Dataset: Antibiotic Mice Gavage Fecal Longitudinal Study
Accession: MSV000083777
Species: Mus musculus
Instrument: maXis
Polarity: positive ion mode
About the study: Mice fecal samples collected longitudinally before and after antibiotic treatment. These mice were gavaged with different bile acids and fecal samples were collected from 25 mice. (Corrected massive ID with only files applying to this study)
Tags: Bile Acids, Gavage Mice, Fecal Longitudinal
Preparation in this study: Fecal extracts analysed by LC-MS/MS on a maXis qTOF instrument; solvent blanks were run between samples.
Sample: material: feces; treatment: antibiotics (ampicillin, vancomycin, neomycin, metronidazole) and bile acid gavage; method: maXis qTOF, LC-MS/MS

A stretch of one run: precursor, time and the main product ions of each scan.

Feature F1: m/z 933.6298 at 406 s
104.1074, 15
184.0736, 12
185.0777, 3
189.1677, 3
313.2501, 3
333.2391, 3
335.1471, 2
438.3016, 7
478.3281, 6
496.3404, 100
497.3075, 5
497.3427, 25
500.3430, 2
518.3317, 4

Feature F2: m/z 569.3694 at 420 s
123.0425, 100
137.0594, 9
137.0923, 5
141.0163, 5
147.0396, 22
148.0486, 7
163.1477, 6
165.0965, 9
184.0785, 8
187.0356, 5
189.0539, 17
217.0796, 9
219.0643, 8
225.1018, 5
235.1642, 7
235.2054, 5
261.1029, 5
263.2729, 6
279.2172, 5
361.2720, 5
375.3304, 17
376.3273, 16
400.3254, 5
411.3183, 5
440.3323, 11
465.2306, 10
467.2469, 6
512.2751, 7

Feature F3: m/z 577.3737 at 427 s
105.0654, 4
109.1005, 7
131.0342, 5
137.0585, 100
138.0613, 15
141.0188, 8
148.0048, 6
151.0735, 7
153.1284, 5
161.0603, 25
163.0713, 14
173.1296, 4
177.0885, 61
178.0937, 12
179.1785, 4
191.1033, 20
201.0535, 5
201.0887, 9
203.0697, 14
205.1149, 7
215.1071, 6
232.1639, 4
233.0754, 10
259.0600, 6
277.0751, 4
385.3528, 7
400.3253, 5
466.3433, 8

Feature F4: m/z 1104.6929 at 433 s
184.0778, 5
198.9958, 2
216.0592, 4
267.2711, 3
341.3019, 18
342.3068, 8
343.3028, 3
421.2739, 3
464.3130, 10
465.3190, 6
482.3226, 100
483.3247, 21
484.3361, 3
504.3169, 5
506.3026, 2
524.3643, 3
590.3429, 2
645.3749, 2
729.1904, 2

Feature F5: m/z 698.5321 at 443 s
104.1100, 3
136.0746, 2
137.0293, 2
185.1201, 2
187.1412, 2
193.1247, 2
280.1876, 2
293.2037, 2
315.1902, 2
324.3014, 2
328.2059, 2
346.2259, 4
346.2697, 100
347.2217, 8
347.2712, 16
348.2261, 4
349.2736, 2
369.2897, 2
371.0316, 2
373.1849, 3
375.2458, 22
376.2497, 7
378.2933, 2
441.4000, 2

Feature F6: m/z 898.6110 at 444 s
104.1034, 14
126.0152, 3
145.9858, 4
263.1377, 4
280.2574, 3
450.2129, 3
459.3005, 3
461.1902, 4
487.2825, 34
488.2932, 7
495.1083, 3
525.3912, 4
546.2319, 4
546.3519, 100
547.3458, 22
548.3357, 4
781.1570, 3

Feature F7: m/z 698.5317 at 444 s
147.0425, 4
186.1235, 4
283.9938, 4
346.2716, 100
347.1644, 4
347.2231, 18
347.2739, 26
348.2298, 5
349.2284, 9
369.0482, 4
375.2554, 32
376.2598, 12
417.1380, 5
450.2566, 4
489.2524, 4
520.3278, 4
524.3663, 4
695.5013, 6

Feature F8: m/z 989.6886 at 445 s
105.1149, 6
181.0787, 4
184.0697, 9
200.9884, 5
259.2122, 6
415.2325, 6
524.3704, 100
525.3071, 5
525.3788, 27
526.3783, 8
546.3579, 13
698.3882, 5
924.5723, 4

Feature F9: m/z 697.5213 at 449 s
115.0708, 3
139.0766, 4
143.0872, 3
165.0709, 3
165.0927, 4
204.0998, 3
218.1240, 4
281.2393, 3
285.2379, 3
300.2586, 3
325.2493, 3
697.5250, 100

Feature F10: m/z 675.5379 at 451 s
95.0866, 19
109.1011, 10
135.1132, 13
137.1286, 6
146.1000, 5
161.0689, 6
161.1336, 6
165.0903, 10
179.1359, 7
187.1345, 7
203.1774, 5
243.2126, 11
244.2133, 5
261.2149, 12
262.2229, 8
275.1993, 5
279.1770, 8
279.2298, 100
280.2334, 43
297.2419, 22
329.2618, 12
342.2465, 6
673.4064, 5
673.4729, 6

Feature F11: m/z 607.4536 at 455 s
91.0562, 2
95.0845, 2
135.1115, 2
136.0673, 2
137.1331, 2
138.0978, 2
140.1042, 2
141.0166, 3
151.0744, 4
159.0258, 2
163.0717, 2
165.0395, 2
165.0908, 100
166.0944, 13
177.0936, 2
189.1619, 4
217.1535, 2
244.2169, 2
246.1944, 2
251.1847, 2
262.9357, 3
291.1009, 2
293.2082, 2
337.2322, 38
338.2366, 5
429.3702, 3
458.2799, 2
607.4542, 65

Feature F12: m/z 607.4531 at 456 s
107.0680, 3
115.0721, 3
119.0795, 3
122.0748, 3
123.1161, 3
127.0722, 4
135.1117, 4
141.0132, 7
147.0823, 5
151.0783, 10
165.0911, 100
166.0981, 6
175.0756, 4
191.1166, 4
213.1662, 5
217.0733, 4
230.1488, 4
280.2334, 6
293.2147, 5
319.2015, 4
337.2325, 57
338.2356, 8
339.2400, 5
341.1105, 3
345.2717, 3
387.1600, 4
507.0148, 3
607.4564, 53
